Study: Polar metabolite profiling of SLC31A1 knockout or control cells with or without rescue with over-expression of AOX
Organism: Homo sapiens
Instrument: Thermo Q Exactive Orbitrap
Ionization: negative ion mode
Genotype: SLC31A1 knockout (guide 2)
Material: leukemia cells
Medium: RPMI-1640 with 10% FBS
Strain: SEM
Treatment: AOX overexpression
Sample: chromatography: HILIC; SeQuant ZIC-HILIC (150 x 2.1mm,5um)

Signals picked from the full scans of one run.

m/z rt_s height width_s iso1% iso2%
175.043 522 8.3e5 6 - -
152.989 522 6.1e5 40 - -
351.093 522 3.0e5 44 - -
366.069 522 2.2e5 13 - -
354.996 522 1.7e5 10 - -
245.078 522 1.6e5 6 - -
393.068 522 1.4e5 4 - -
379.051 522 1.4e5 19 - -
479.086 522 1.3e5 9 - -
335.043 523 6.4e5 4 - -
86.000 524 1.0e6 4 - -
347.044 524 9.2e5 7 - -
155.000 524 8.4e5 6 - -
365.037 524 6.7e5 12 - -
340.061 524 6.0e5 14 - -
432.128 524 5.4e5 10 - -
619.099 524 3.8e5 6 - -
302.036 524 3.2e5 6 - -
429.049 524 2.9e5 7 - -
241.035 524 2.0e5 4 - -
557.143 525 8.0e4 12 - -
421.062 525 4.5e5 12 - -
102.020 525 4.1e5 27 - -
448.079 525 3.7e5 6 - -
226.018 525 3.5e5 4 - -
233.067 525 2.9e5 4 - -
560.096 525 2.9e5 4 - -
283.265 525 2.8e5 9 - -
376.041 525 2.7e5 9 - -
277.943 525 2.5e5 4 - -
273.073 525 2.5e5 4 - -
467.115 525 2.2e5 4 - -
433.131 525 2.2e5 4 - -
253.002 527 8.1e5 18 3 -
391.053 527 3.2e5 4 - -
263.002 527 2.3e5 4 - -
73.029 528 9.3e5 13 - -
374.042 528 8.4e5 43 - -
126.003 528 6.3e5 13 - -
361.048 528 6.2e5 21 - -
88.012 528 5.1e5 6 - -
271.004 528 5.0e5 7 - -
608.161 528 4.4e5 10 - -
349.079 528 3.9e5 4 - -
350.050 528 3.8e5 4 - -
524.094 528 3.4e5 13 - -
263.089 528 3.3e5 4 - -
535.075 528 3.1e5 15 - -
376.006 529 8.4e4 24 - -
157.014 530 9.3e5 37 - -
234.992 530 4.5e5 4 - -
393.014 530 4.4e5 6 - -
259.046 530 4.0e5 4 - -
368.010 530 2.8e5 4 - -
499.093 530 2.7e5 4 - -
351.103 531 1.4e5 22 - -
440.105 531 1.2e5 16 - -
471.071 531 9.0e5 6 7 3
523.092 531 9.0e5 11 - -
339.960 531 4.7e5 18 - -
549.058 531 4.0e5 21 20 -
72.993 531 3.9e5 13 - -
456.087 531 3.1e5 19 - -
273.025 531 2.6e5 4 - -
351.022 532 1.5e5 19 - -
131.035 533 1.2e6 21 - -
272.089 533 7.9e5 11 - -
354.065 533 5.2e5 4 - -
322.022 533 4.9e5 15 - -
231.063 533 3.6e5 4 - -
437.020 533 3.5e5 4 - -
246.034 533 3.2e5 4 - -
391.052 533 2.8e5 4 - -
363.093 533 2.8e5 4 - -
693.123 534 1.2e5 10 - -
544.070 534 1.2e5 13 - -
678.140 534 9.4e4 12 - -
211.002 534 1.2e6 19 - -
155.000 534 1.0e6 9 - -
347.060 534 7.3e5 12 - -
152.989 534 7.1e5 7 - -
226.996 534 3.4e5 4 - -
445.078 534 3.0e5 4 - -
174.779 535 7.9e5 9 - -
117.008 535 6.0e5 10 - -
264.073 535 4.0e5 12 5 -
389.013 535 3.9e5 25 11 -
342.077 535 3.5e5 4 - -
571.000 535 3.5e5 4 - -
290.099 537 2.3e5 4 - -
411.105 538 1.4e5 36 - -
375.003 538 8.3e5 19 - -
540.054 538 3.6e5 9 - -
311.062 538 3.1e5 4 - -
467.115 538 2.8e5 21 - -
433.099 538 2.0e5 4 - -
174.959 540 1.2e6 7 - -
423.078 540 7.0e5 18 13 -
261.073 540 5.2e5 13 - -
88.012 540 5.1e5 6 - -
839.144 540 4.3e5 7 - -
371.084 540 3.0e5 12 - -
458.040 540 2.3e5 9 - -
350.063 540 1.9e5 4 - -
175.049 541 1.4e6 7 - -
838.141 541 1.4e6 9 - -
83.014 541 1.4e6 27 - -
379.069 541 6.8e5 9 - -
166.044 541 6.7e5 6 - -
507.080 541 6.5e5 12 - -
350.049 541 3.8e5 4 - -
281.052 541 2.1e5 6 - -
593.119 541 2.1e5 15 - -
392.092 543 4.0e5 26 - -
662.104 543 3.8e5 16 27 -
95.014 543 3.5e5 13 - -
431.096 543 2.6e5 4 - -
248.077 543 2.4e5 7 - -
233.031 543 2.2e5 4 - -
274.057 543 2.1e5 6 - -
317.052 543 1.7e5 4 - -
279.073 543 1.7e5 4 - -
378.074 544 8.3e4 15 - -
345.058 544 1.1e6 18 - -
135.056 544 5.4e5 47 - -
332.076 544 4.8e5 64 - -
407.013 544 4.6e5 9 - -
324.066 544 4.0e5 33 - -
301.057 544 3.5e5 13 - -
574.035 544 2.9e5 12 - -
381.068 544 2.9e5 10 - -
333.068 544 2.5e5 28 - -
310.022 544 2.2e5 4 - -
329.051 544 1.8e5 4 - -
131.046 546 1.6e6 12 - -
229.977 546 1.2e6 8 - -
573.032 546 1.1e6 14 - -
309.019 546 8.1e5 13 - -
396.999 546 7.4e5 13 21 -
327.048 546 5.8e5 12 9 -
291.036 546 5.1e5 12 - -
181.992 546 4.9e5 30 - -
235.046 546 4.8e5 27 - -
169.015 546 4.5e5 27 - -
201.021 546 4.3e5 27 - -
208.986 546 3.7e5 10 - -
309.047 546 2.9e5 44 - -
136.033 546 2.8e5 15 - -
390.038 546 2.5e5 4 - -
469.083 546 2.2e5 4 - -
397.111 546 1.9e5 4 - -
506.085 546 1.9e5 10 - -
275.013 546 1.6e5 4 - -
417.067 546 1.5e5 4 - -
432.977 546 1.4e5 4 - -
355.051 546 1.4e5 4 - -
575.035 546 1.3e5 10 26 -
262.018 546 1.3e5 7 - -
383.065 546 1.2e5 3 - -
441.089 547 3.3e5 24 - -
461.075 547 1.2e6 38 - -
182.010 547 1.1e6 30 - -
379.089 547 8.2e5 13 - -
188.056 547 7.4e5 9 - -
219.051 547 5.4e5 13 - -
98.967 547 3.4e5 73 - -
337.078 547 2.8e5 15 - -
291.072 547 2.7e5 4 - -
255.062 547 2.5e5 12 - -
322.050 547 2.5e5 20 - -
223.046 547 2.4e5 7 - -
353.009 547 2.0e5 9 - -
330.047 547 1.9e5 4 - -
433.062 547 1.9e5 10 - -
313.078 547 1.5e5 4 - -
340.963 547 1.4e5 4 - -
407.064 547 1.4e5 3 - -
296.071 547 1.3e5 3 - -
197.007 549 5.2e5 27 - -
88.012 549 3.6e5 6 - -
174.779 549 3.2e5 7 - -
130.015 549 2.4e5 25 - -
231.062 549 2.2e5 4 - -
442.093 549 1.8e5 4 - -
463.110 549 1.5e5 9 - -
227.202 549 1.3e5 4 - -
288.045 549 1.0e5 4 - -
292.068 550 7.4e5 16 - -
175.044 550 7.3e5 7 - -
121.030 550 7.0e5 164 - -
293.052 550 5.8e5 30 - -
231.051 550 3.2e5 9 - -
369.057 550 2.4e5 37 - -
395.064 550 2.2e5 7 - -
233.031 550 1.8e5 9 - -
468.099 550 1.8e5 18 - -
262.057 550 1.7e5 4 - -
241.036 550 1.7e5 4 - -
365.055 550 1.4e5 7 - -
253.057 550 1.4e5 4 - -
279.072 550 1.3e5 4 - -
408.060 550 1.2e5 15 - -
406.070 550 9.6e4 21 - -
71.014 552 1.2e6 4 - -
393.049 552 9.7e5 28 14 -
213.982 552 5.0e5 46 - -
221.031 552 4.9e5 13 - -
287.041 552 4.8e5 13 - -
88.004 552 4.8e5 137 - -
425.094 552 4.7e5 28 - -
178.992 552 3.2e5 53 - -
122.025 552 2.9e5 7 - -
392.053 552 2.8e5 11 - -
141.019 552 2.7e5 52 - -
266.060 552 2.1e5 13 - -
451.073 552 2.1e5 6 - -
337.090 552 1.9e5 10 - -
309.083 552 1.5e5 7 - -
682.133 552 1.5e5 16 - -
409.010 552 1.2e5 4 - -
607.098 552 1.0e5 4 - -
382.966 552 9.6e4 4 - -
462.078 553 2.7e5 26 18 -
368.056 553 9.2e5 46 - -
175.051 553 6.9e5 7 - -
302.052 553 4.7e5 15 - -
347.043 553 4.3e5 21 - -
331.031 553 3.6e5 12 6 -
259.046 553 3.3e5 23 - -
460.079 553 3.3e5 37 - -
125.024 553 3.2e5 15 - -
248.050 553 2.6e5 18 - -
505.064 553 2.2e5 19 - -
247.094 553 1.9e5 4 - -
360.026 553 1.7e5 6 - -
467.103 553 1.7e5 6 - -
497.078 553 1.3e5 6 - -
575.109 553 1.3e5 19 - -
362.110 553 1.3e5 4 - -
426.098 553 1.2e5 4 - -
243.015 553 1.2e5 4 - -
408.115 553 1.2e5 21 - -
459.060 553 1.2e5 4 - -
241.218 553 1.1e5 4 - -
555.123 553 1.0e5 4 - -
537.110 553 1.0e5 13 - -
683.137 553 1.0e5 4 - -
493.064 553 9.9e4 4 - -
609.117 553 9.0e4 4 - -
254.991 555 1.2e6 6 - -
187.025 555 3.7e5 12 - -
265.020 555 3.1e5 13 - -
361.078 555 1.9e5 18 - -
175.966 555 1.8e5 6 - -
273.073 555 1.7e5 25 - -
137.036 555 1.6e5 6 - -
315.013 555 1.5e5 9 - -
389.035 555 1.5e5 4 - -
227.961 555 1.4e5 4 - -
410.028 555 1.3e5 9 - -
293.071 555 1.2e5 4 - -
277.145 555 1.0e5 4 - -
521.060 555 1.0e5 6 - -
562.110 555 8.9e4 4 - -
257.031 555 8.8e4 4 - -
337.042 556 5.4e5 17 19 -
405.068 556 3.4e5 24 - -
246.023 556 1.8e5 4 - -
133.014 556 1.8e5 12 - -
285.025 556 1.3e5 13 - -
248.078 556 1.3e5 7 - -
380.093 556 1.3e5 4 - -
496.093 556 9.7e4 30 - -
175.038 558 8.2e5 6 - -
334.076 558 5.7e5 46 - -
361.022 558 4.9e5 23 - -
251.041 558 4.3e5 20 - -
321.083 558 2.5e5 30 - -
233.030 558 2.1e5 4 - -
427.074 558 1.5e5 15 - -
166.044 558 1.4e5 6 - -
229.959 558 1.3e5 4 - -
226.036 558 1.2e5 4 - -
288.084 558 1.0e5 4 - -
175.090 559 4.3e5 19 - -
177.004 559 2.5e5 13 - -
279.061 559 2.2e5 27 - -
96.977 559 2.1e5 131 - -
515.089 559 1.6e5 12 - -
142.015 559 1.4e5 75 - -
230.067 559 9.6e4 4 - -
294.056 559 8.8e4 18 - -
423.115 559 8.4e4 3 - -
74.025 561 6.2e5 21 - -
153.019 561 3.1e5 12 - -
363.058 561 2.9e5 15 - -
229.036 561 2.7e5 10 - -
451.090 561 2.3e5 4 - -
349.042 561 2.1e5 15 - -
345.083 561 1.8e5 16 - -
317.033 561 1.8e5 11 - -
163.052 561 1.7e5 12 - -
208.986 561 1.7e5 22 - -
367.089 561 1.6e5 37 - -
108.042 561 1.4e5 7 - -
183.971 561 1.3e5 6 - -
111.020 561 1.2e5 9 - -
280.983 561 1.0e5 9 - -
579.103 561 1.0e5 3 - -
278.003 561 9.9e4 4 - -
394.070 561 8.6e4 21 - -
362.026 561 8.6e4 4 - -
292.087 561 8.4e4 4 - -
344.062 562 2.1e5 10 - -
523.074 562 1.5e5 18 - -
426.956 562 1.2e6 18 17 8
152.060 562 9.9e5 12 - -
104.035 562 3.7e5 12 - -
381.982 562 3.0e5 20 33 -
278.999 562 2.7e5 4 - -
319.049 562 2.4e5 17 - -
116.035 562 2.3e5 9 - -
273.025 562 2.1e5 12 - -
481.084 562 2.0e5 9 - -
151.051 562 1.7e5 25 - -
289.056 562 1.7e5 13 - -
136.994 562 1.5e5 7 - -
232.046 562 1.3e5 4 - -
521.116 562 1.1e5 4 - -
130.999 562 1.0e5 6 - -
450.092 562 9.8e4 12 - -
364.061 562 9.3e4 7 - -
273.007 562 9.3e4 4 - -
536.030 562 8.3e4 4 - -
102.056 564 9.1e5 12 - -
71.014 564 6.8e5 9 - -
489.069 564 3.4e5 30 - -
203.020 564 2.8e5 24 - -
168.028 564 2.7e5 10 - -
377.073 564 2.7e5 25 - -
227.961 564 2.2e5 20 - -
147.043 564 2.2e5 6 - -
397.098 564 1.1e5 4 - -
465.091 564 9.6e4 4 - -
408.086 564 9.1e4 34 - -
237.062 564 8.8e4 6 - -
84.009 564 8.6e4 6 - -
175.039 565 5.5e5 12 - -
218.031 565 5.3e5 53 - -
148.050 565 3.2e5 15 - -
390.081 565 2.4e5 9 - -
183.030 565 2.3e5 16 - -
193.008 565 2.1e5 81 - -
123.056 565 1.7e5 24 - -
535.027 565 1.6e5 19 - -
116.983 565 1.4e5 12 - -
279.072 565 1.4e5 17 - -
322.078 565 1.4e5 12 - -
338.073 565 1.3e5 4 - -
350.073 565 1.1e5 7 - -
243.051 565 9.3e4 6 - -
433.085 566 8.8e4 13 - -
214.049 567 1.1e6 12 - -
76.970 567 4.8e5 427 - -
130.051 567 3.3e5 18 - -
102.020 567 1.6e5 15 - -
161.036 567 1.5e5 6 - -
88.040 567 1.4e5 13 - -
291.072 567 1.2e5 6 - -
365.073 567 1.0e5 4 - -
366.971 567 9.7e4 4 - -
402.105 567 9.0e4 7 - -
534.123 568 8.1e5 9 23 -
78.959 568 4.5e5 6 - -
135.986 568 1.3e5 12 - -
258.986 568 8.8e4 4 - -
242.176 568 8.1e4 4 - -
427.110 569 8.7e4 15 - -
175.085 570 6.5e5 4 - -
257.982 570 3.6e5 6 - -
205.036 570 3.5e5 13 - -
358.092 570 3.0e5 7 8 5
154.028 570 2.6e5 16 - -
401.017 570 2.4e5 9 12 -
245.063 570 2.3e5 10 - -
114.020 570 2.1e5 22 - -
183.971 570 1.6e5 18 - -
167.035 570 1.6e5 22 - -
227.202 570 1.3e5 5 - -
152.035 570 9.2e4 9 - -
168.043 571 1.3e6 13 - -
78.959 571 8.4e5 15 - -
550.118 571 7.5e5 10 - -
122.985 571 4.7e5 15 - -
386.066 571 4.6e5 51 - -
218.036 571 3.4e5 12 - -
152.012 571 2.9e5 15 - -
201.041 571 2.7e5 34 - -
329.113 571 2.2e5 9 - -
225.065 571 1.9e5 9 - -
